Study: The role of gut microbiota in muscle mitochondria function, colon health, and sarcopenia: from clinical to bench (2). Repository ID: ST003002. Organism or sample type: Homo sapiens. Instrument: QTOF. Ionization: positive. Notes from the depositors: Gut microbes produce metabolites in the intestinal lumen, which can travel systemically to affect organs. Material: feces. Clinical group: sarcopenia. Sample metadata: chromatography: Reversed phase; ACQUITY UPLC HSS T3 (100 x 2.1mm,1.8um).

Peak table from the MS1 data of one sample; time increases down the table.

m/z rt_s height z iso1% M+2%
422.326 502 3.4e2 - - -
399.328 503 4.0e2 - - -
372.310 503 3.3e2 - - -
331.339 503 3.1e2 - - -
489.296 503 4.8e2 - - -
437.326 503 4.2e2 - - -
479.336 503 4.1e2 - - -
299.200 504 5.2e2 - - -
251.201 504 4.1e2 - - -
923.654 504 5.1e2 - - -
474.326 504 3.6e2 - - -
346.258 504 2.8e2 - - -
901.673 505 1.2e3 1 47 -
351.253 505 5.9e2 - - -
482.403 505 2.7e2 - - -
256.964 506 8.1e2 - - -
391.245 506 6.8e2 - - -
311.221 506 4.8e2 - - -
471.307 506 4.0e2 - - -
335.219 506 3.9e2 - - -
400.341 506 3.8e2 - - -
298.246 506 3.4e2 - - -
415.211 506 2.8e2 - - -
262.982 506 4.6e2 - - -
303.099 507 1.4e3 - - -
450.356 507 3.6e2 - - -
328.248 507 3.3e2 - - -
80.948 507 2.5e2 - - -
297.242 507 1.6e3 - - -
385.342 508 4.1e2 - - -
180.978 508 1.2e3 - - -
916.684 508 6.5e2 1 52 -
157.018 508 6.0e2 - - -
356.353 509 1.1e3 - - -
314.269 509 7.9e2 - - -
397.309 509 1.4e3 - - -
473.323 509 1.2e3 1 27 -
454.292 509 4.7e2 - - -
923.656 510 1.2e3 1 60 -
414.236 510 4.8e2 - - -
489.294 510 4.4e2 - - -
392.254 510 1.5e3 1 26 -
332.279 510 4.0e2 - - -
466.352 511 1.3e3 1 35 -
400.377 511 3.1e2 - - -
140.002 511 1.5e3 - - -
361.104 511 1.2e3 - - -
437.193 511 5.2e2 - - -
340.285 511 3.8e2 - - -
415.212 512 1.2e3 1 31 -
142.976 512 5.0e2 - - -
412.342 512 3.2e2 - - -
506.382 513 5.8e2 - - -
280.262 513 4.4e2 - - -
298.246 513 3.5e2 - - -
203.180 513 9.5e2 - - -
281.247 513 8.5e2 - - -
109.101 513 5.4e2 - - -
147.117 513 3.9e2 - - -
81.070 513 3.5e2 - - -
496.339 514 6.2e2 - - -
515.334 514 3.6e2 - - -
677.370 514 1.2e3 1 34 -
95.085 515 3.6e2 - - -
325.237 515 7.9e2 - - -
347.219 516 4.3e2 - - -
251.201 517 2.8e2 - - -
454.388 517 6.0e2 - - -
309.205 517 2.7e2 - - -
101.950 518 8.4e2 - - -
245.151 518 9.1e2 - - -
351.214 518 3.7e2 - - -
320.228 518 3.0e2 - - -
445.331 519 4.1e2 - - -
333.203 519 6.5e2 - - -
291.194 519 3.2e2 - - -
422.326 519 2.5e2 - - -
417.296 520 1.6e3 1 22 -
439.278 520 1.0e3 - - -
450.357 521 3.9e2 - - -
444.367 521 3.9e2 - - -
499.374 521 4.7e2 - - -
399.331 521 3.0e2 - - -
627.333 522 5.8e2 - - -
157.974 522 5.6e2 - - -
293.211 522 5.0e2 - - -
492.246 522 3.8e2 - - -
498.255 522 3.3e2 - - -
694.140 524 2.3e2 - - -
463.341 524 5.2e2 - - -
591.316 524 4.8e2 - - -
81.070 524 3.6e2 - - -
479.336 524 3.0e2 - - -
262.981 526 4.2e2 - - -
450.297 526 7.5e2 1 39 -
94.041 526 4.5e2 - - -
158.963 527 3.8e2 - - -
229.141 527 3.0e2 - - -
411.358 527 5.3e2 - - -
423.361 529 9.5e2 - - -
